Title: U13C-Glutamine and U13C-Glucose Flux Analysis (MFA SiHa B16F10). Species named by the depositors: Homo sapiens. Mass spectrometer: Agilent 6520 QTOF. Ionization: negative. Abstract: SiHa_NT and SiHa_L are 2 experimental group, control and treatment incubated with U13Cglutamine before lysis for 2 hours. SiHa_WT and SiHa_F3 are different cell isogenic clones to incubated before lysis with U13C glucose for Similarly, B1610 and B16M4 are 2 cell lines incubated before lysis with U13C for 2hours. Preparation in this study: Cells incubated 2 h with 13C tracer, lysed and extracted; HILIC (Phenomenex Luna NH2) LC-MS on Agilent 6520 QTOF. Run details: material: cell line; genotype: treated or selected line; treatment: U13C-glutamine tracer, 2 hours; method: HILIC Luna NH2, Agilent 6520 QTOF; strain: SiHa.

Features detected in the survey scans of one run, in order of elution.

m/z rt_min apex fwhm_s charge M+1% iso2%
799.547 3.53 3.0e3 21 - - -
283.105 3.53 2.0e3 11 - - -
307.264 3.53 1.2e3 8 - - -
638.450 3.53 1.1e3 26 - - -
201.024 3.53 1.0e3 10 - - -
509.313 3.54 2.0e3 18 1 37 -
309.102 3.54 1.1e3 7 - - -
688.541 3.56 1.9e3 28 - - -
739.528 3.56 1.4e3 28 - - -
791.537 3.56 1.4e3 5 - - -
496.281 3.56 1.1e3 11 - - -
207.136 3.58 3.2e3 23 - - -
765.558 3.58 1.9e3 23 - - -
733.506 3.58 1.4e3 21 - - -
508.299 3.59 1.5e3 23 - - -
326.034 3.59 1.3e3 41 - - -
309.279 3.61 2.8e3 18 - - -
305.247 3.61 2.4e3 17 - - -
330.252 3.61 1.6e3 18 - - -
564.343 3.61 1.2e3 22 - - -
759.531 3.61 1.2e3 15 - - -
275.105 3.61 1.1e3 41 - - -
308.189 3.63 1.6e3 18 - - -
61.989 3.63 1.5e3 26 - - -
307.262 3.63 1.2e3 13 - - -
441.136 3.63 1.0e3 6 - - -
760.503 3.64 1.7e3 19 - - -
496.280 3.66 1.6e3 8 1 36 -
328.118 3.66 1.4e3 22 - - -
483.296 3.66 1.1e3 22 - - -
309.100 3.66 1.1e3 21 - - -
311.293 3.68 1.5e3 16 - - -
299.303 3.68 9.8e2 25 - - -
461.310 3.69 3.2e3 24 - - -
230.996 3.69 1.6e3 18 - - -
495.344 3.69 1.6e3 21 - - -
377.236 3.69 1.4e3 13 - - -
734.518 3.69 1.4e3 6 - - -
714.510 3.69 1.1e3 37 - - -
272.102 3.69 1.0e3 19 - - -
224.090 3.71 3.2e3 53 - - -
380.253 3.71 1.2e3 17 - - -
249.075 3.71 1.1e3 8 - - -
413.128 3.71 1.1e3 32 - - -
801.553 3.73 1.7e3 38 - - -
718.480 3.73 1.6e3 29 - - -
834.645 3.74 1.6e3 17 - - -
275.107 3.74 1.3e3 20 - - -
791.535 3.74 1.3e3 20 - - -
706.482 3.74 1.0e3 23 - - -
465.325 3.76 1.5e3 5 - - -
888.575 3.76 1.5e3 25 - - -
170.079 3.76 1.3e3 72 - - -
818.633 3.76 1.3e3 32 - - -
786.510 3.76 1.2e3 23 - - -
436.297 3.78 2.1e3 23 - - -
280.234 3.78 1.4e3 20 - - -
407.152 3.78 9.6e2 25 - - -
356.174 3.79 1.7e3 22 - - -
241.077 3.79 1.0e3 13 - - -
267.232 3.81 2.2e3 23 - - -
437.308 3.81 1.8e3 25 1 31 -
271.227 3.81 1.8e3 32 - - -
334.146 3.81 1.7e3 38 - - -
722.515 3.81 1.6e3 19 - - -
744.503 3.81 1.1e3 20 - - -
277.217 3.81 1.1e3 19 - - -
859.614 3.83 3.2e3 20 1 69 -
421.231 3.83 2.1e3 17 - - -
714.500 3.83 1.1e3 9 - - -
247.058 3.83 1.0e3 23 - - -
143.108 3.83 1.0e3 8 - - -
845.598 3.84 1.4e3 15 - - -
388.187 3.84 1.0e3 21 - - -
188.012 3.84 9.6e2 12 - - -
304.053 3.86 3.4e3 57 - - -
839.563 3.86 3.4e3 28 - - -
686.476 3.86 2.5e3 25 - - -
289.060 3.86 2.1e3 53 - - -
251.202 3.86 1.4e3 18 - - -
841.550 3.86 1.4e3 37 - - -
467.315 3.88 2.8e3 20 - - -
600.233 3.88 1.4e3 23 - - -
121.033 3.88 1.1e3 28 - - -
398.121 3.88 1.0e3 19 - - -
549.180 3.89 1.8e3 80 - - -
143.103 3.89 1.1e3 8 - - -
400.123 3.89 1.1e3 28 - - -
814.555 3.91 3.0e3 32 1 53 32
734.531 3.91 2.6e3 27 1 58 -
95.014 3.91 2.4e3 85 - - -
850.559 3.91 2.0e3 30 1 64 31
509.296 3.91 1.4e3 8 - - -
210.076 3.91 1.4e3 12 - - -
477.306 3.91 1.2e3 30 - - -
433.283 3.91 1.1e3 28 - - -
548.173 3.93 2.4e3 84 - - -
465.163 3.93 2.1e3 13 - - -
401.130 3.93 2.1e3 37 - - -
895.608 3.93 2.1e3 6 - - -
277.075 3.93 2.0e3 11 - - -
290.044 3.93 1.4e3 10 - - -
218.042 3.93 1.2e3 26 - - -
433.277 3.93 1.0e3 14 - - -
695.473 3.93 1.0e3 12 - - -
407.264 3.93 9.8e2 19 - - -
223.025 3.93 9.6e2 29 - - -
737.505 3.94 2.7e3 27 - - -
555.271 3.94 2.0e3 29 1 35 49
298.245 3.94 1.9e3 21 - - -
698.555 3.94 1.7e3 26 - - -
249.079 3.94 1.6e3 26 - - -
866.562 3.94 1.6e3 52 - - -
240.075 3.94 1.5e3 9 - - -
226.020 3.94 1.2e3 18 - - -
219.045 3.96 2.6e3 57 - - -
146.028 3.96 2.0e3 71 - - -
87.010 3.96 1.6e3 61 - - -
921.625 3.96 1.2e3 8 - - -
272.102 3.96 1.1e3 8 - - -
229.207 3.96 1.0e3 20 - - -
327.230 3.96 9.8e2 15 - - -
286.100 3.96 9.6e2 38 - - -
509.289 3.98 1.7e3 15 - - -
558.183 3.98 1.6e3 89 - - -
225.187 3.98 9.7e2 4 - - -
339.113 3.98 9.7e2 8 - - -
856.507 3.99 1.7e3 26 - - -
694.480 3.99 1.5e3 24 - - -
876.574 3.99 1.2e3 42 - - -
209.073 3.99 1.2e3 15 - - -
936.634 3.99 1.0e3 32 - - -
131.192 3.99 9.7e2 10 - - -
120.038 4.01 2.3e3 67 - - -
447.136 4.01 1.4e3 11 - - -
896.607 4.01 1.3e3 13 - - -
277.072 4.01 1.2e3 8 - - -
712.491 4.01 1.1e3 34 - - -
157.036 4.03 2.1e3 44 - - -
826.556 4.03 1.1e3 23 - - -
895.589 4.04 2.2e3 7 - - -
935.640 4.04 1.4e3 26 - - -
213.185 4.06 2.4e3 29 - - -
90.029 4.06 1.8e3 48 - - -
163.060 4.06 1.6e3 79 - - -
314.167 4.06 1.3e3 5 - - -
228.205 4.08 2.4e3 26 - - -
559.185 4.08 2.3e3 29 1 32 -
855.503 4.09 3.0e3 24 - - -
299.148 4.09 2.7e3 23 - - -
299.257 4.09 2.3e3 34 - - -
284.168 4.09 1.1e3 18 - - -
183.076 4.11 2.4e3 56 - - -
356.169 4.11 2.2e3 34 - - -
867.542 4.11 2.0e3 27 1 57 -
449.275 4.11 1.4e3 16 - - -
334.141 4.11 1.3e3 7 - - -
463.320 4.11 1.3e3 11 - - -
372.062 4.11 1.2e3 19 - - -
374.169 4.11 9.7e2 16 - - -
831.503 4.13 3.3e3 20 1 55 -
226.071 4.13 1.4e3 17 - - -
282.034 4.14 2.1e3 25 - - -
343.163 4.14 1.7e3 16 - - -
298.990 4.14 1.3e3 31 - - -
226.076 4.14 1.0e3 10 - - -
107.036 4.18 3.0e3 52 - - -
805.490 4.18 2.7e3 21 1 54 -
277.018 4.18 2.3e3 21 - - -
819.521 4.18 1.6e3 36 - - -
334.146 4.18 1.3e3 7 - - -
358.134 4.18 1.2e3 22 - - -
89.111 4.18 1.0e3 63 - - -
205.052 4.19 1.4e3 62 - - -
318.114 4.19 1.1e3 14 - - -
895.571 4.21 2.4e3 14 - - -
802.560 4.21 1.3e3 98 - - -
734.526 4.21 1.3e3 12 - - -
867.552 4.21 1.2e3 14 - - -
843.538 4.23 2.8e3 25 1 49 -
356.116 4.23 2.6e3 34 - - -
897.560 4.23 2.5e3 19 - - -
819.512 4.23 1.8e3 19 - - -
722.508 4.23 1.7e3 22 - - -
623.415 4.24 2.7e3 24 1 49 -
482.293 4.24 1.8e3 26 - - -
849.543 4.24 1.3e3 6 - - -
148.993 4.24 1.1e3 29 - - -
872.547 4.28 2.7e3 26 - - -
151.044 4.28 1.5e3 8 - - -
358.139 4.28 1.1e3 11 - - -
845.543 4.29 1.7e3 25 1 56 -
162.049 4.29 1.5e3 45 - - -
898.561 4.29 1.5e3 18 - - -
389.307 4.29 1.1e3 47 - - -
388.188 4.33 1.4e3 24 - - -
146.080 4.33 1.0e3 31 - - -
463.101 4.33 9.6e2 11 - - -
899.565 4.34 2.3e3 25 1 59 -
169.070 4.36 1.1e3 33 - - -
329.147 4.36 1.0e3 36 - - -
895.580 4.36 9.9e2 9 - - -
290.041 4.38 2.5e3 30 - - -
271.227 4.38 2.2e3 38 - - -
810.520 4.38 1.5e3 36 - - -
286.106 4.38 1.2e3 19 - - -
185.154 4.39 2.4e3 29 - - -
299.149 4.39 2.0e3 15 - - -
357.151 4.39 1.6e3 27 - - -
166.050 4.39 9.8e2 34 - - -
317.120 4.39 9.8e2 35 - - -
872.556 4.41 1.4e3 7 - - -
343.158 4.41 1.3e3 24 - - -
205.161 4.41 9.8e2 19 - - -
256.235 4.43 1.8e3 37 - - -
334.142 4.43 1.1e3 6 - - -
155.948 4.43 1.1e3 21 - - -
876.572 4.43 1.0e3 61 1 49 -
256.237 4.44 1.7e3 17 - - -
765.543 4.44 1.1e3 34 - - -
150.055 4.46 3.3e3 32 - - -
479.174 4.46 1.5e3 13 - - -
151.052 4.46 9.7e2 10 - - -
143.107 4.48 1.1e3 11 - - -
184.061 4.49 1.0e3 22 - - -
568.492 4.53 1.2e3 21 - - -
210.074 4.54 2.6e3 52 - - -
166.056 4.54 1.1e3 5 - - -
295.133 4.54 1.0e3 13 - - -
294.180 4.54 9.9e2 8 - - -
290.038 4.56 2.6e3 28 - - -
479.178 4.56 1.5e3 6 - - -
332.127 4.56 9.9e2 35 - - -
821.544 4.58 1.3e3 8 - - -
653.536 4.58 1.2e3 24 1 57 -
317.126 4.59 1.3e3 9 - - -
329.144 4.61 1.3e3 17 - - -
444.405 4.63 1.4e3 25 - - -
388.184 4.64 1.0e3 7 - - -
272.101 4.66 2.2e3 21 - - -
292.073 4.66 9.9e2 23 - - -
138.019 4.68 1.4e3 33 - - -
849.555 4.69 2.7e3 63 - - -
789.532 4.69 1.7e3 49 - - -
253.214 4.69 1.0e3 26 - - -
374.176 4.71 2.8e3 38 - - -
329.137 4.73 1.5e3 9 - - -
205.157 4.73 1.1e3 33 - - -
360.121 4.73 1.1e3 27 - - -
234.044 4.74 1.5e3 23 - - -
312.017 4.76 1.3e3 43 - - -
258.076 4.76 1.1e3 13 - - -
874.612 4.78 1.5e3 4 - - -
407.156 4.79 2.4e3 79 - - -
290.042 4.79 2.0e3 18 - - -
156.064 4.79 1.8e3 52 - - -
600.234 4.81 2.1e3 63 - - -
897.629 4.81 1.7e3 29 - - -
162.048 4.81 1.0e3 51 - - -
222.022 4.81 1.0e3 20 - - -
390.310 4.81 9.9e2 28 - - -
285.045 4.83 1.5e3 9 - - -
525.145 4.83 9.6e2 28 - - -
319.114 4.84 1.8e3 31 - - -
466.175 4.86 2.3e3 46 - - -
225.070 4.86 1.1e3 6 - - -
653.540 4.86 1.1e3 18 - - -
343.149 4.86 1.0e3 10 - - -
216.035 4.86 9.7e2 6 - - -
843.564 4.86 9.7e2 7 1 51 -
793.545 4.88 2.0e3 44 - - -
287.101 4.88 1.1e3 14 - - -
330.118 4.88 1.1e3 6 - - -
304.136 4.89 1.2e3 29 - - -
239.023 4.91 2.5e3 10 - - -
201.037 4.91 2.2e3 26 - - -
734.511 4.91 1.0e3 45 - - -
841.577 4.93 2.2e3 34 - - -
389.308 4.93 1.9e3 46 - - -
594.510 4.93 1.8e3 22 1 42 -
601.234 4.93 1.2e3 62 - - -
896.619 4.93 1.2e3 30 - - -
152.040 4.93 1.0e3 19 - - -
338.037 4.94 2.4e3 48 - - -
329.129 4.94 1.7e3 12 - - -
369.206 4.94 9.9e2 13 - - -
152.043 4.94 9.7e2 42 - - -
923.645 4.96 1.5e3 27 - - -
534.487 4.96 1.2e3 24 - - -
130.191 4.96 1.1e3 33 - - -
921.634 4.98 2.0e3 32 - - -
895.616 4.98 1.9e3 38 - - -
377.151 4.98 1.1e3 15 - - -
265.146 4.99 1.8e3 5 - - -
286.099 4.99 1.5e3 40 - - -
235.180 5.01 2.0e3 76 - - -
819.562 5.01 2.0e3 56 - - -
351.132 5.03 2.7e3 41 - - -
256.098 5.03 1.6e3 6 - - -
292.074 5.03 1.3e3 10 - - -
299.069 5.03 1.0e3 11 - - -
287.102 5.04 1.7e3 19 - - -
199.164 5.04 1.3e3 20 - - -
934.628 5.04 1.1e3 28 1 66 -
329.120 5.06 1.8e3 13 - - -
479.175 5.06 1.6e3 52 - - -
716.520 5.06 1.3e3 42 - - -
922.634 5.06 1.2e3 40 - - -
738.506 5.08 3.1e3 33 1 46 -
867.592 5.08 2.5e3 48 - - -
93.035 5.08 2.5e3 73 - - -
282.038 5.08 1.9e3 50 - - -
335.110 5.08 1.5e3 14 - - -
205.083 5.08 1.4e3 12 - - -
159.100 5.08 1.2e3 10 - - -
868.581 5.09 1.8e3 52 1 58 -
914.583 5.09 1.8e3 73 - - -
330.114 5.09 1.8e3 25 - - -
466.171 5.09 1.4e3 36 - - -
874.617 5.09 1.2e3 20 - - -
311.140 5.09 1.1e3 9 - - -
256.235 5.09 9.9e2 29 - - -
246.074 5.11 2.7e3 46 - - -
688.491 5.11 2.3e3 34 1 47 -
289.058 5.11 2.0e3 69 - - -
243.082 5.11 1.4e3 12 - - -
142.065 5.11 1.3e3 35 - - -
103.055 5.11 1.1e3 36 - - -
166.075 5.13 3.0e3 43 - - -
385.154 5.13 1.7e3 24 - - -
173.117 5.13 1.1e3 50 - - -
247.051 5.13 1.1e3 7 - - -
115.074 5.13 1.0e3 51 - - -
256.100 5.14 1.3e3 9 - - -
152.044 5.14 1.0e3 9 - - -
143.033 5.14 1.0e3 4 - - -
875.576 5.16 1.6e3 44 - - -
429.159 5.16 1.5e3 29 1 43 -
334.143 5.16 1.4e3 21 - - -
311.145 5.16 1.3e3 12 - - -
299.071 5.18 1.3e3 15 - - -
356.134 5.19 1.8e3 26 1 36 -
892.601 5.19 1.4e3 47 - - -
377.057 5.19 1.3e3 12 - - -
287.101 5.19 1.2e3 37 - - -
415.153 5.21 1.8e3 36 - - -
146.077 5.23 1.2e3 13 - - -
332.115 5.23 1.2e3 10 - - -
773.531 5.24 3.3e3 34 - - -
461.188 5.24 2.2e3 38 - - -
335.111 5.24 1.5e3 9 - - -
286.100 5.24 1.3e3 18 - - -
247.043 5.26 1.7e3 10 - - -
159.100 5.26 1.3e3 48 - - -
960.644 5.26 1.2e3 29 1 48 -
125.023 5.28 2.4e3 123 - - -
261.055 5.28 1.5e3 13 - - -
152.040 5.28 1.1e3 10 - - -
325.175 5.28 9.7e2 42 - - -
901.581 5.29 2.5e3 37 1 60 -
838.556 5.29 1.1e3 26 - - -
150.043 5.31 2.3e3 52 - - -
399.115 5.31 1.9e3 8 - - -
499.290 5.31 1.5e3 21 - - -
243.081 5.31 1.4e3 9 - - -
146.081 5.31 1.0e3 4 - - -
325.034 5.31 9.8e2 17 - - -
329.113 5.34 2.5e3 29 - - -
443.132 5.34 1.5e3 19 - - -
117.018 5.34 1.2e3 31 - - -
374.153 5.34 1.2e3 8 - - -
205.079 5.36 1.6e3 17 - - -
129.089 5.36 1.5e3 41 - - -
199.132 5.36 1.0e3 6 - - -
351.041 5.38 2.0e3 12 - - -
319.110 5.38 1.3e3 16 - - -
127.112 5.38 1.1e3 28 - - -
309.067 5.39 9.9e2 20 - - -
216.037 5.41 1.6e3 54 - - -
177.041 5.43 2.0e3 129 - - -
185.117 5.43 1.3e3 48 - - -
298.991 5.43 1.1e3 30 - - -
332.111 5.43 1.1e3 11 - - -
740.522 5.44 2.0e3 77 - - -
152.040 5.46 1.1e3 24 - - -
156.945 5.46 1.1e3 28 - - -
249.032 5.46 1.1e3 12 - - -
360.118 5.48 2.3e3 51 - - -
294.114 5.48 1.5e3 6 - - -
202.047 5.48 9.8e2 7 - - -
346.138 5.51 1.2e3 6 - - -
741.525 5.51 1.1e3 70 - - -
852.572 5.51 1.0e3 32 1 51 50
468.156 5.54 1.2e3 14 - - -
202.053 5.54 9.7e2 11 - - -
843.592 5.58 2.3e3 77 - - -
188.035 5.58 1.0e3 34 - - -
350.091 5.59 2.1e3 34 - - -
61.989 5.61 2.4e3 43 - - -
225.068 5.61 1.9e3 17 - - -
